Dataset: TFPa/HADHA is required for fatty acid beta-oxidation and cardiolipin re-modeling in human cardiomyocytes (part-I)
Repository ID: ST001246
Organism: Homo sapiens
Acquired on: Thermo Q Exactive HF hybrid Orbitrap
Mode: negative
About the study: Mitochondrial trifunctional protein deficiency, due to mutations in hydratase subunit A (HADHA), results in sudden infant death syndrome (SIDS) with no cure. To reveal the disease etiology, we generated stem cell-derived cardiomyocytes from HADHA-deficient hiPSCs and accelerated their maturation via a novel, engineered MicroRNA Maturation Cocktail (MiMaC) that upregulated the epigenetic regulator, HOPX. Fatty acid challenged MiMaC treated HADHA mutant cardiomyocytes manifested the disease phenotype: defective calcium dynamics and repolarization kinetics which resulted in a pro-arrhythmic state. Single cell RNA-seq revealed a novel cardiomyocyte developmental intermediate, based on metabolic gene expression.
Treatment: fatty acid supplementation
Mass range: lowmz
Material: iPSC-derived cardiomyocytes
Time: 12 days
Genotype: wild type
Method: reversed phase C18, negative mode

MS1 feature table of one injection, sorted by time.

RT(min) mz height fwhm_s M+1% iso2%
4.10 508.3497 1.5e5 11 29 -
4.10 407.2956 1.4e5 2 - -
4.11 758.4987 5.9e5 5 43 16
4.11 122.0347 2.0e5 37 - -
4.11 212.9244 1.8e5 4 - -
4.11 481.3307 1.6e5 5 - -
4.12 808.5145 4.5e5 5 47 8
4.12 941.5386 2.8e5 4 53 -
4.12 719.4877 1.3e5 6 69 -
4.13 909.5513 7.6e5 5 48 19
4.13 769.5036 6.0e5 3 48 -
4.14 721.5033 3.9e5 3 51 -
4.14 873.5674 1.6e5 3 49 -
4.16 745.5513 5.5e5 4 56 12
4.16 736.5151 3.1e5 3 55 -
4.16 735.5231 1.8e5 3 - -
4.16 795.5189 2.1e5 4 59 -
4.16 201.0248 1.9e5 32 - -
4.16 586.3275 1.2e5 4 - -
4.17 127.0001 1.1e6 16 - -
4.17 331.2674 3.7e5 3 13 -
4.17 119.9458 2.4e5 4 - -
4.17 414.1688 1.4e5 2 - -
4.17 211.2290 1.3e5 4 - -
4.17 379.2690 1.3e5 3 - -
4.17 171.1381 1.2e5 4 - -
4.18 903.3365 1.1e6 3 56 43
4.18 433.3355 6.1e5 5 37 -
4.18 501.3800 4.6e5 3 34 -
4.18 112.9844 3.2e5 9 - -
4.18 657.2030 2.5e5 4 - -
4.18 199.1699 1.9e5 4 - -
4.18 141.0522 1.7e5 3 - -
4.18 103.0430 1.4e5 3 - -
4.18 383.1747 1.3e5 3 - -
4.18 559.3082 1.3e5 4 - -
4.19 367.2440 9.4e5 9 23 37
4.19 116.9273 8.9e5 4 - -
4.19 394.2630 5.7e5 7 - -
4.19 930.3528 4.7e5 4 69 20
4.19 139.0059 4.0e5 37 - -
4.19 417.3224 1.6e5 6 - -
4.19 451.4158 1.4e5 4 - -
4.19 202.9868 1.4e5 4 - -
4.19 166.0320 1.4e5 4 - -
4.19 243.9529 1.4e5 4 - -
4.19 445.3536 1.3e5 14 - -
4.19 359.1532 1.3e5 4 - -
4.19 405.3041 1.3e5 5 - -
4.19 672.4159 1.3e5 4 - -
4.19 561.3048 1.2e5 2 - -
4.20 393.2846 2.5e5 7 - -
4.20 905.5540 1.8e5 3 - -
4.20 297.2435 1.2e5 5 - -
4.20 211.2260 1.3e5 4 - -
4.21 136.8905 3.5e5 13 - -
4.21 135.8936 1.5e5 8 - -
4.21 117.0446 1.4e5 8 - -
4.21 282.2520 1.3e5 8 - -
4.21 805.4780 1.2e5 3 - -
4.22 445.3688 5.4e5 3 - -
4.22 829.5223 2.6e5 3 41 -
4.22 446.3738 2.6e5 3 - -
4.22 107.0238 2.1e5 78 - -
4.22 276.8744 1.8e5 5 - -
4.23 116.9273 9.5e5 10 - -
4.23 871.5347 6.1e5 3 63 -
4.23 766.5036 4.4e5 2 52 -
4.23 784.5143 3.6e5 8 49 -
4.23 508.3499 1.5e5 2 - -
4.23 675.3902 1.5e5 2 - -
4.24 843.5399 9.1e5 3 53 20
4.24 771.5195 4.3e5 4 61 -
4.24 867.5402 1.6e5 4 66 -
4.24 117.9275 1.3e5 4 - -
4.24 263.9500 1.3e5 7 - -
4.24 132.0191 4.7e5 28 - -
4.24 786.5292 2.2e5 4 51 -
4.25 1179.7377 7.7e5 4 72 31
4.25 212.1283 7.1e5 9 - -
4.25 208.3502 1.4e5 8 - -
4.25 658.4007 1.3e5 4 - -
4.26 141.0001 5.8e5 190 - -
4.26 121.0395 2.0e5 50 - -
4.26 105.0445 1.2e5 5 - -
4.27 855.5381 6.6e5 4 44 -
4.27 831.4935 2.2e5 4 48 -
4.28 812.5461 1.1e6 4 51 16
4.28 193.3836 3.2e5 3 - -
4.28 302.0886 2.5e5 20 - -
4.28 841.5224 2.4e5 4 44 -
4.28 792.5197 1.9e5 4 - -
4.28 193.3892 1.8e5 3 - -
4.28 193.6346 1.7e5 2 - -
4.28 272.0961 1.2e5 3 - -
4.28 858.5131 1.2e5 5 - -
4.28 763.5334 1.2e5 4 - -
4.28 799.5351 2.6e5 3 - -
4.28 215.8997 1.3e5 8 - -
4.29 212.0556 2.1e5 9 - -
4.30 762.5305 2.9e5 10 - -
4.30 417.3377 2.5e5 3 15 -
4.30 871.5620 2.1e5 3 - -
4.31 132.0191 4.6e5 4 - -
4.31 146.9649 4.0e5 7 - -
4.31 481.3308 1.6e5 7 - -
4.32 369.2408 2.5e5 8 31 -
4.32 114.9350 2.4e5 22 - -
4.32 116.9196 1.8e5 15 - -
4.32 747.5668 4.3e5 4 55 -
4.32 733.5513 1.8e5 3 - -
4.32 368.2470 1.5e5 8 - -
4.33 212.1309 8.1e5 22 - -
4.33 967.5537 1.8e5 5 58 -
4.34 211.2276 2.7e5 5 - -
4.34 212.9262 2.6e5 5 - -
4.34 888.5612 1.7e5 2 - -
4.35 779.5937 1.4e5 2 - -
4.36 909.5510 1.6e5 3 48 -
4.37 132.0191 4.1e5 2 - -
4.37 891.5235 1.6e5 4 62 -
4.38 212.0166 7.1e5 7 - -
4.38 764.4998 1.3e5 2 - -
4.38 263.9499 1.2e5 3 - -
4.38 838.5616 9.3e5 6 46 16
4.38 507.3688 7.1e5 4 40 -
4.38 521.3848 5.5e5 4 36 -
4.38 461.3637 1.7e5 4 - -
4.38 874.5607 1.2e5 2 - -
4.39 824.5473 4.3e5 6 50 20
4.39 710.4777 1.2e5 3 - -
4.40 856.5123 1.3e5 3 74 20
4.40 212.1335 5.9e5 3 - -
4.40 917.5389 4.2e5 3 53 -
4.40 142.0399 1.9e5 10 - -
4.40 903.5232 1.5e5 3 - -
4.41 212.0203 7.0e5 3 - -
4.41 109.0395 3.4e5 21 - -
4.42 834.5303 1.2e6 4 - -
4.42 136.8905 4.7e5 4 - -
4.42 118.0398 4.2e5 37 - -
4.42 542.4544 2.4e5 2 - -
4.42 734.4986 2.2e5 4 - -
4.42 135.8937 1.6e5 4 - -
4.42 122.9682 1.6e5 3 - -
4.42 116.9333 1.5e5 14 - -
4.42 639.4417 1.3e5 2 - -
4.42 208.8838 1.2e5 3 - -
4.42 515.4349 1.2e5 2 - -
4.43 763.5613 2.6e5 2 - -
4.44 777.5773 9.3e5 3 44 -
4.44 525.4637 8.2e5 3 40 -
4.44 539.4795 7.6e5 4 36 -
4.44 953.5380 2.5e5 3 - -
4.44 935.4603 1.8e5 3 - -
4.44 658.4000 1.8e5 2 - -
4.44 736.4937 1.7e5 3 - -
4.44 345.1377 1.5e5 8 - -
4.44 420.3227 1.2e5 3 - -
4.44 473.2823 1.2e5 5 - -
4.44 967.5542 5.0e5 6 53 30
4.44 212.0474 1.2e5 6 - -
4.45 171.1381 1.3e5 8 - -
4.46 886.0376 2.7e5 3 - -
4.46 465.3269 1.5e5 6 - -
4.46 212.0968 1.4e5 5 - -
4.47 221.3946 4.6e5 5 - -
4.48 864.5773 9.5e5 4 57 15
4.48 221.3876 9.3e5 4 15 -
4.48 221.6385 4.6e5 5 - -
4.48 221.6455 2.7e5 4 - -
4.48 325.1842 2.7e5 10 - -
4.48 850.5615 2.6e5 5 73 -
4.48 212.1268 1.9e5 4 - -
4.48 672.4161 1.5e5 7 - -
4.48 212.0201 7.2e5 5 - -
4.48 883.5362 1.2e5 3 - -
4.48 155.0703 1.2e5 5 - -
4.48 294.1794 1.2e5 8 - -
4.50 465.4313 3.0e5 7 17 -
4.50 311.1687 2.0e5 4 - -
4.50 339.1998 1.5e5 8 - -
4.50 341.1277 1.3e5 3 - -
4.51 814.5619 6.9e5 8 41 -
4.51 445.3688 2.8e5 3 - -
4.51 345.1376 1.4e5 3 - -
4.52 761.5179 6.8e5 9 - -
4.52 1082.6856 1.8e5 3 - -
4.52 313.0785 8.4e5 3 - -
4.52 211.2276 2.3e5 4 - -
4.52 212.9265 2.2e5 5 - -
4.52 115.0752 1.3e5 3 - -
4.53 118.0034 1.7e5 17 - -
4.54 223.0278 5.5e5 3 - -
4.54 165.0399 4.9e5 3 - -
4.54 832.5125 2.9e5 5 58 -
4.54 877.2158 2.6e5 3 89 67
4.54 240.0583 2.6e5 3 - -
4.54 241.0562 1.7e5 3 - -
4.55 847.4444 9.4e5 4 51 18
4.55 825.5671 5.3e5 8 - -
4.55 142.0399 2.1e5 6 - -
4.55 314.0786 1.8e5 3 - -
4.55 107.0238 1.4e5 8 - -
4.55 829.5230 1.4e5 2 - -
4.56 858.5278 2.5e5 4 55 -
4.56 114.9350 2.3e5 12 - -
4.57 208.3519 1.4e5 13 - -
4.57 943.5552 1.2e5 3 - -
4.59 136.8905 5.2e5 4 - -
4.59 132.0555 3.2e5 14 - -
4.59 808.5130 2.5e5 2 33 -
4.59 394.2629 2.3e5 8 - -
4.59 367.2439 2.3e5 5 - -
4.59 839.5551 1.9e5 4 - -
4.59 135.8937 1.8e5 4 - -
4.59 171.0666 1.2e5 3 - -
4.59 146.0236 1.2e5 5 - -
4.59 824.5461 2.6e5 4 - -
4.59 794.5349 2.5e5 5 80 -
4.59 212.0556 2.5e5 22 - -
4.60 215.8957 1.2e5 4 - -
4.63 687.5420 1.1e6 3 37 11
4.63 797.5351 8.9e5 3 48 -
4.63 190.3954 4.0e5 4 - -
4.63 750.5375 3.8e5 3 30 -
4.63 843.5859 2.5e5 6 59 -
4.63 190.4010 2.2e5 3 - -
4.63 190.6464 1.8e5 3 - -
4.63 801.5497 1.7e5 5 - -
4.63 765.5596 1.2e5 4 - -
4.64 737.5380 4.5e5 6 45 -
4.64 897.5890 3.6e5 4 54 -
4.64 616.4721 1.7e5 2 - -
4.64 851.5810 1.7e5 2 - -
4.64 802.5579 1.5e5 4 - -
4.64 171.1018 1.3e5 7 - -
4.64 212.0171 8.4e5 12 11 -
4.64 212.1335 5.7e5 2 - -
4.64 212.0590 4.3e5 95 - -
4.64 211.2286 1.7e5 5 - -
4.67 829.5702 3.0e5 7 42 -
4.67 808.5738 2.0e5 2 57 -
4.67 134.0348 1.8e5 14 - -
4.68 130.0399 3.9e5 16 - -
4.68 864.5767 3.6e5 3 63 -
4.68 117.0446 1.2e5 3 - -
4.69 344.1354 9.3e5 4 18 -
4.69 109.0395 3.8e5 6 - -
4.69 875.4756 1.9e5 2 - -
4.69 969.5694 1.6e5 2 - -
4.69 417.3222 1.3e5 5 - -
4.70 127.0001 8.2e5 15 - -
4.70 135.8936 5.5e5 2 - -
4.70 132.8990 2.6e5 2 - -
4.70 577.4146 2.4e5 3 - -
4.70 873.4582 2.2e5 1 - -
4.70 122.0348 2.1e5 4 - -
4.70 533.4066 1.5e5 6 - -
4.70 137.8906 1.5e5 2 - -
4.70 220.0196 4.6e5 5 - -
4.70 866.5919 3.7e5 4 66 -
4.70 193.8874 3.1e5 2 - -
4.70 164.0456 3.1e5 6 - -
4.70 672.4162 3.1e5 6 56 -
4.70 298.1299 3.0e5 9 - -
4.70 102.9307 2.9e5 6 - -
4.70 852.5776 2.6e5 4 58 -
4.70 445.3537 1.8e5 8 - -
4.70 619.4622 1.7e5 6 - -
4.70 658.4007 1.7e5 3 23 -
4.70 255.0724 1.6e5 2 - -
4.70 553.4951 1.4e5 6 - -
4.70 263.9498 1.3e5 2 - -
4.70 126.3438 1.3e5 7 - -
4.70 612.3941 1.3e5 3 - -
4.70 108.0190 1.2e5 2 - -
4.71 821.5548 9.1e5 4 - -
4.71 293.1758 8.5e5 8 19 -
4.71 230.0487 6.1e5 3 - -
4.71 749.5346 4.6e5 3 - -
4.71 117.9274 4.3e5 3 - -
4.71 742.5007 4.0e5 2 - -
4.71 850.5585 4.0e5 3 - -
4.71 286.1116 3.7e5 2 - -
4.71 748.5224 3.4e5 4 - -
4.71 563.2288 3.3e5 3 - -
4.71 779.5333 3.1e5 2 - -
4.71 128.0341 2.4e5 2 - -
4.71 763.5531 2.3e5 4 - -
4.71 561.2280 2.3e5 3 - -
4.71 508.3498 2.3e5 5 - -
4.71 420.3225 2.3e5 3 - -
4.71 888.0580 2.2e5 3 - -
4.71 849.5496 2.1e5 1 - -
4.71 193.3838 2.1e5 2 - -
4.71 383.1746 1.9e5 11 - -
4.71 560.2287 1.8e5 3 - -
4.71 823.5633 1.7e5 3 - -
4.71 146.9647 1.3e5 6 - -
4.72 911.5663 1.2e6 3 54 -
4.72 184.0426 9.5e5 5 - -
4.72 221.8915 8.7e5 4 - -
4.72 212.1323 7.3e5 7 - -
4.72 222.1424 4.5e5 3 - -
4.72 221.8983 4.4e5 3 - -
4.72 112.9843 3.5e5 3 - -
4.72 166.0320 2.4e5 6 - -
4.72 416.2835 2.4e5 2 - -
4.72 222.1490 2.1e5 4 - -
4.73 212.0201 7.0e5 10 - -
4.73 156.9800 6.6e5 5 - -
4.73 714.5535 6.0e5 2 - -
4.73 287.9943 5.0e5 8 - -
4.73 373.3141 3.8e5 3 - -
4.73 226.0900 2.7e5 3 - -
4.73 681.5088 2.2e5 4 - -
4.74 433.3354 1.0e6 7 30 -
4.74 766.5519 9.4e5 3 - -
4.74 824.5448 6.5e5 3 - -
4.74 686.4773 6.3e5 2 48 -
4.74 822.5614 5.0e5 4 - -
4.74 132.0192 4.9e5 90 - -
4.74 297.1529 4.6e5 4 - -
4.74 808.5136 3.7e5 2 - -
4.74 825.5639 3.1e5 4 - -
4.74 265.1479 3.1e5 4 - -
4.74 481.3305 3.0e5 6 - -
4.74 199.0063 2.6e5 3 - -
4.74 805.5520 2.4e5 3 - -
4.74 531.2386 1.5e5 2 - -
4.74 166.9826 1.4e5 3 - -
4.74 196.6329 1.3e5 3 - -
4.74 339.1998 1.1e6 4 - -
4.74 899.5653 9.6e5 2 50 -
4.74 203.1424 8.8e5 2 - -
4.74 203.3870 7.7e5 2 - -
4.74 820.5471 6.7e5 2 - -
4.74 834.5868 5.7e5 2 44 -
4.74 203.3930 4.1e5 3 - -
4.74 858.5276 3.7e5 2 - -
4.74 288.0307 2.9e5 7 - -
4.74 209.1366 2.9e5 3 - -
4.74 220.9705 1.4e5 2 - -
4.74 547.2334 1.4e5 3 - -
4.75 847.5706 8.7e5 3 63 -
4.75 316.1040 4.1e5 31 - -
4.75 508.3759 3.6e5 7 - -
4.75 217.8931 2.2e5 2 - -
4.75 845.5564 1.6e5 3 - -
4.75 695.4662 1.4e5 3 - -
4.76 212.1288 6.9e5 8 - -
4.76 735.5192 5.2e5 2 - -
4.76 912.4706 5.2e5 2 67 -
4.76 171.1381 2.3e5 5 - -
4.76 371.2371 2.3e5 3 - -
4.76 222.0168 1.4e5 5 - -
4.76 236.0961 1.2e5 4 - -
4.77 419.3200 5.1e5 10 - -
4.77 767.5218 2.9e5 2 56 -
4.77 473.2826 2.1e5 4 - -
4.78 122.9683 5.1e5 3 - -
4.78 766.5154 3.5e5 2 - -
4.78 702.5453 3.4e5 2 - -
4.78 199.1699 1.5e5 2 - -
4.78 146.0236 1.4e5 7 - -
4.78 263.9501 1.3e5 3 - -
4.78 449.3124 1.1e6 4 - -
4.78 344.1354 7.9e5 4 25 -
4.78 135.8936 4.1e5 2 - -
4.78 116.0241 1.8e5 6 - -
4.78 122.0347 1.7e5 5 - -
4.78 132.8990 1.7e5 2 - -
4.78 417.3224 1.5e5 5 - -
4.78 148.0505 1.3e5 4 - -
4.78 403.3064 1.3e5 5 - -
4.78 171.1017 1.2e5 4 - -
4.78 108.0191 1.2e5 1 - -
4.78 389.2912 1.2e5 1 - -
4.79 106.0398 4.2e5 10 - -
4.79 493.3601 3.5e5 3 - -
4.79 302.0884 1.9e5 4 - -
4.79 858.5497 1.7e5 2 - -
4.79 117.0446 1.3e5 3 - -
4.79 272.0962 1.2e5 3 - -
4.80 121.0395 1.7e5 5 - -
4.81 908.5649 1.4e5 3 87 -
4.81 215.8988 1.4e5 18 - -
4.82 764.5218 5.9e5 3 46 -
4.82 749.5818 2.5e5 4 43 -
4.82 922.5801 1.6e5 5 50 -
4.83 763.5981 9.1e5 4 56 -
4.83 210.1441 3.1e5 4 - -
4.83 568.4949 3.0e5 3 31 -
4.83 210.3951 1.6e5 4 - -
4.83 799.5508 1.6e5 3 - -
4.83 210.1505 1.5e5 4 - -
4.83 212.9244 1.5e5 3 - -
4.83 662.4775 1.3e5 2 - -
4.84 211.2266 1.8e5 5 - -
